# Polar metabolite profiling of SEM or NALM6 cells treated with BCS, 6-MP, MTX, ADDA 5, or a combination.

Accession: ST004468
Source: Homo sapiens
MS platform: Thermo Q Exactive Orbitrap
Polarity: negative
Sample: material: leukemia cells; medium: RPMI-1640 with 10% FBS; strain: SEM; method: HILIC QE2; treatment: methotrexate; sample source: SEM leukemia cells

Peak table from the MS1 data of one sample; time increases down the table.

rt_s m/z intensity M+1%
198 307.989 1.8e5 -
198 564.004 1.7e5 -
199 319.970 2.9e6 -
199 83.025 1.9e6 -
199 91.030 9.8e5 -
199 92.025 6.5e5 -
199 107.037 5.0e5 -
199 110.037 4.7e5 -
199 82.041 4.1e5 -
199 163.053 3.9e5 -
199 82.030 3.3e5 -
199 379.992 3.1e5 -
199 105.047 2.9e5 -
199 242.177 2.4e5 -
199 291.983 2.2e5 -
199 97.041 2.2e5 -
199 107.026 2.2e5 -
199 219.176 2.0e5 -
199 91.022 1.9e5 -
202 378.988 1.9e6 -
202 150.003 1.6e6 -
202 396.999 1.1e6 14
202 446.971 9.7e5 13
202 111.010 9.7e5 -
202 180.989 7.7e5 -
202 122.008 5.2e5 -
202 382.948 4.9e5 -
202 237.052 3.6e5 -
202 220.019 3.5e5 -
202 171.989 1.8e5 -
202 413.942 1.7e5 -
202 414.920 1.7e5 -
204 73.017 9.2e5 -
204 152.000 1.8e5 -
205 222.982 2.8e6 -
207 228.951 2.9e6 -
207 122.037 1.4e6 -
207 125.037 1.3e6 -
207 136.053 1.3e6 -
207 148.053 1.2e6 -
207 111.021 1.2e6 -
207 82.041 1.1e6 -
207 153.994 1.0e6 -
207 124.053 1.0e6 -
207 110.037 9.7e5 -
207 121.053 9.0e5 -
207 137.037 8.8e5 -
207 113.037 8.3e5 -
207 135.031 7.9e5 -
207 89.024 7.8e5 -
207 92.025 7.6e5 -
207 99.020 7.1e5 -
207 163.064 6.6e5 -
207 110.026 5.9e5 -
207 150.068 5.9e5 -
207 164.048 5.7e5 -
207 152.048 5.5e5 -
207 82.030 5.3e5 -
207 128.037 5.0e5 -
207 149.048 4.8e5 -
207 138.069 4.4e5 -
207 87.009 4.3e5 -
207 166.063 4.2e5 -
207 153.032 3.9e5 -
207 162.068 3.8e5 -
207 139.053 3.7e5 -
207 123.021 3.5e5 -
207 161.048 3.5e5 -
207 189.079 3.5e5 -
207 178.063 3.4e5 -
207 90.010 3.2e5 -
207 187.063 2.9e5 -
207 126.021 2.9e5 -
207 176.048 2.4e5 -
207 127.005 1.8e5 -
207 135.021 1.8e5 -
208 320.973 4.6e5 25
208 321.965 2.5e5 -
208 230.995 2.4e5 -
208 292.974 1.8e5 -
209 290.979 1.6e6 -
210 152.973 1.9e6 -
210 151.965 1.2e6 -
210 124.000 1.2e6 -
210 138.969 9.6e5 -
210 138.003 4.7e5 -
210 140.000 3.2e5 -
210 379.007 2.9e5 -
210 166.055 2.8e5 -
210 183.984 2.7e5 -
210 426.962 2.3e5 -
210 256.237 2.0e5 -
211 170.011 2.2e6 -
211 167.990 1.6e6 7
211 121.001 1.4e6 -
211 150.987 1.4e6 -
211 151.052 8.6e5 -
211 147.021 6.1e5 -
211 322.980 4.8e5 21
211 168.967 4.7e5 -
211 136.995 3.7e5 -
211 276.980 3.2e5 -
211 155.964 3.0e5 -
211 242.177 2.3e5 -
211 286.057 1.8e5 -
212 520.964 3.6e5 -
212 427.169 2.1e5 -
212 414.937 1.7e5 -
212 138.987 3.0e6 -
212 222.982 2.8e6 -
212 180.989 8.1e5 -
212 186.005 6.9e5 -
212 175.026 6.8e5 -
212 130.042 5.3e5 -
212 193.063 3.2e5 -
212 87.045 2.3e5 -
212 183.042 2.0e5 -
212 392.986 2.0e5 -
212 144.058 1.8e5 -
214 145.053 5.3e5 -
215 91.030 1.5e6 -
215 107.037 1.4e6 -
215 92.025 8.7e5 -
215 95.025 8.4e5 -
215 82.041 7.6e5 -
215 111.021 6.4e5 -
215 97.041 5.5e5 -
215 81.046 5.0e5 -
215 107.026 4.4e5 -
215 86.025 4.3e5 -
215 108.021 4.3e5 -
215 105.047 3.9e5 -
215 94.030 2.7e5 -
215 138.032 2.6e5 -
215 88.004 2.6e5 -
215 112.042 2.2e5 -
215 108.058 2.1e5 -
215 179.058 2.0e5 -
215 177.079 1.9e5 -
217 94.981 2.2e6 -
217 98.025 7.6e5 -
217 111.058 6.8e5 -
217 85.004 5.8e5 -
217 75.009 4.9e5 -
217 139.991 4.5e5 -
217 117.021 4.3e5 -
217 74.025 4.1e5 -
217 113.037 3.6e5 -
217 96.009 3.5e5 -
217 260.923 3.4e5 -
217 103.004 3.1e5 -
217 114.021 2.8e5 -
217 145.015 2.6e5 -
217 91.022 2.5e5 -
217 184.980 2.1e5 -
217 229.977 2.1e5 -
217 161.010 1.9e5 -
218 153.994 2.3e6 -
218 115.005 1.2e6 -
218 73.029 1.1e6 -
218 87.009 8.5e5 -
218 127.005 6.6e5 -
218 83.014 5.0e5 -
218 85.029 4.5e5 -
218 216.934 2.8e5 -
218 83.991 2.1e5 -
218 166.016 2.1e5 -
220 222.982 1.5e6 -
220 179.996 1.2e6 -
220 150.003 7.8e5 -
220 153.008 6.9e5 -
220 154.016 5.5e5 -
220 396.996 4.2e5 -
220 153.989 3.7e5 -
220 152.985 3.6e5 -
220 384.943 2.2e5 -
220 195.004 2.1e5 -
220 183.042 2.0e5 -
220 427.169 1.8e5 -
220 267.032 1.7e5 -
220 446.971 1.7e5 -
221 274.984 3.0e6 -
221 291.956 2.0e6 -
221 520.963 1.4e6 -
221 322.980 1.0e6 -
221 321.985 9.7e5 -
221 378.988 7.2e5 23
221 230.982 6.7e5 -
221 308.960 3.2e5 -
221 168.014 3.2e5 -
221 152.984 3.1e5 -
221 335.947 2.4e5 -
222 490.881 5.1e5 -
222 394.756 4.3e5 -
222 257.871 3.0e5 -
222 462.900 1.9e5 -
222 416.948 1.7e5 -
224 277.995 3.4e5 -
224 99.009 2.5e6 -
224 153.068 2.4e6 -
224 136.005 2.0e6 -
224 382.947 1.7e6 -
224 82.996 1.4e6 -
224 106.997 1.3e6 -
224 185.961 7.0e5 -
224 144.960 5.2e5 -
224 184.954 5.2e5 -
224 366.969 2.4e5 -
226 199.011 3.1e6 19
226 124.000 2.8e6 -
226 139.991 2.4e6 -
226 185.970 2.3e6 -
226 138.970 2.0e6 -
226 340.953 2.0e6 -
226 123.058 1.8e6 -
226 121.001 1.7e6 -
226 164.990 1.7e6 -
226 170.959 1.6e6 -
226 151.982 1.6e6 -
226 201.993 1.5e6 -
226 217.987 1.5e6 -
226 641.945 1.4e6 -
226 114.970 1.3e6 -
226 204.980 1.3e6 -
226 172.024 1.2e6 -
226 171.016 1.2e6 -
226 175.011 1.1e6 -
226 123.987 1.1e6 -
226 430.928 9.9e5 -
226 200.957 9.7e5 -
226 155.977 9.3e5 -
226 162.003 9.0e5 -
226 164.019 9.0e5 -
226 98.743 8.8e5 -
226 134.008 8.3e5 -
226 395.176 8.3e5 -
226 215.995 8.1e5 -
226 301.011 8.0e5 -
226 394.762 7.7e5 -
226 283.264 7.2e5 -
226 192.031 7.1e5 -
226 258.978 6.9e5 -
226 492.932 6.6e5 -
226 625.951 6.1e5 -
226 259.970 6.0e5 -
226 201.002 6.0e5 -
226 139.965 5.8e5 -
226 214.987 4.5e5 -
226 155.964 4.5e5 -
226 225.997 4.0e5 -
226 230.995 4.0e5 -
226 215.988 3.8e5 -
226 295.964 3.5e5 -
226 243.990 3.4e5 -
226 109.989 3.4e5 -
226 293.952 3.3e5 -
226 202.988 3.2e5 -
226 151.995 3.2e5 -
226 228.997 2.8e5 -
226 275.013 2.5e5 -
226 241.975 2.4e5 -
226 209.003 2.3e5 -
227 233.982 2.5e6 -
227 245.981 2.0e6 -
227 228.013 1.8e6 -
227 230.982 1.4e6 -
227 228.979 1.3e6 -
227 244.974 1.1e6 -
227 261.958 1.1e6 -
227 226.009 6.5e5 -
227 302.967 5.8e5 -
227 256.974 5.2e5 -
227 231.955 2.8e5 -
227 216.979 1.5e6 -
227 138.003 1.3e6 -
227 152.037 3.5e5 -
227 226.019 3.4e5 -
227 247.977 3.2e5 -
227 450.007 2.6e5 -
228 213.982 7.3e5 -
230 153.994 2.8e6 -
230 196.980 1.9e6 -
230 174.985 9.6e5 -
233 228.979 2.0e6 -
233 226.009 1.4e6 -
233 242.005 5.3e5 -
233 229.975 4.9e5 -
233 310.977 4.9e5 -
233 244.007 3.2e5 -
234 257.874 8.9e5 -
234 257.939 2.3e5 -
236 94.996 1.7e6 -
236 381.970 1.4e6 -
236 156.967 2.9e5 -
237 289.954 2.4e6 -
237 245.972 2.1e6 -
237 641.945 2.0e6 28
237 304.978 1.9e6 -
237 394.758 1.9e6 -
237 257.871 1.8e6 16
237 301.011 1.6e6 -
237 291.956 1.5e6 -
237 305.970 1.4e6 -
237 410.959 1.4e6 -
237 382.947 1.4e6 18
237 398.955 1.0e6 -
237 395.169 8.9e5 -
237 257.959 7.9e5 -
237 321.984 7.6e5 -
237 261.958 6.6e5 -
237 277.996 6.1e5 -
237 232.993 6.0e5 -
237 234.985 5.0e5 -
237 416.947 4.3e5 -
237 258.011 3.6e5 -
237 247.977 3.3e5 -
237 490.881 2.5e5 -
237 412.957 2.3e5 -
237 293.952 1.7e5 -
237 106.997 2.0e6 -
237 150.003 4.4e5 -
237 229.954 3.8e5 -
237 263.971 1.9e5 -
239 475.002 1.3e6 -
239 137.037 7.5e5 -
239 450.007 6.0e5 -
239 489.017 4.2e5 -
239 389.002 4.1e5 -
240 258.091 3.0e6 -
240 257.875 2.5e6 -
240 226.009 2.3e6 14
240 258.003 2.0e6 -
240 188.985 1.9e6 -
240 128.965 1.8e6 -
240 293.968 1.5e6 -
240 234.970 1.4e6 -
240 152.973 1.4e6 -
240 395.177 1.3e6 -
240 307.000 1.2e6 -
240 192.031 9.9e5 -
240 151.965 9.6e5 -
240 140.052 8.4e5 -
240 225.997 8.1e5 -
240 150.987 8.1e5 -
240 215.988 7.9e5 -
240 274.000 7.4e5 -
240 228.997 7.3e5 -
240 235.978 7.1e5 -
240 302.966 6.2e5 -
240 242.005 5.4e5 -
240 161.037 5.0e5 -
240 126.991 4.9e5 -
240 201.006 4.6e5 -
240 146.008 4.5e5 -
240 290.957 4.3e5 -
240 141.956 4.3e5 -
240 153.947 3.7e5 -
240 626.954 3.7e5 -
240 288.974 3.5e5 -
240 230.079 3.5e5 -
240 230.003 3.5e5 -
240 259.868 3.3e5 -
240 379.007 2.7e5 -
240 295.963 2.3e5 -
240 152.036 2.2e5 -
242 114.970 1.6e6 -
242 126.987 6.6e5 -
242 121.042 5.9e5 -
242 257.939 5.3e5 -
242 98.991 5.0e5 -
242 83.991 4.6e5 -
242 154.049 4.6e5 -
242 185.987 3.2e5 -
243 141.986 7.2e5 -
243 384.944 3.3e5 -
246 200.985 7.7e5 -
246 272.002 4.2e5 -
246 259.958 4.2e5 -
246 231.966 2.7e5 -
247 259.966 1.7e6 -
247 258.969 9.6e5 -
247 229.998 5.9e5 -
247 260.090 4.0e5 -
247 255.233 3.5e5 -
247 283.264 2.9e5 -
247 246.969 2.7e5 -
247 277.943 2.8e6 -
247 258.088 2.7e6 -
247 226.009 2.4e6 -
247 625.950 2.2e6 -
247 278.983 2.0e6 -
247 257.959 2.0e6 -
247 394.931 2.0e6 -
247 260.968 1.7e6 -
247 492.932 1.6e6 -
247 207.983 1.5e6 -
247 365.975 1.5e6 -
247 291.956 1.4e6 -
247 234.970 1.4e6 -
247 395.169 1.4e6 -
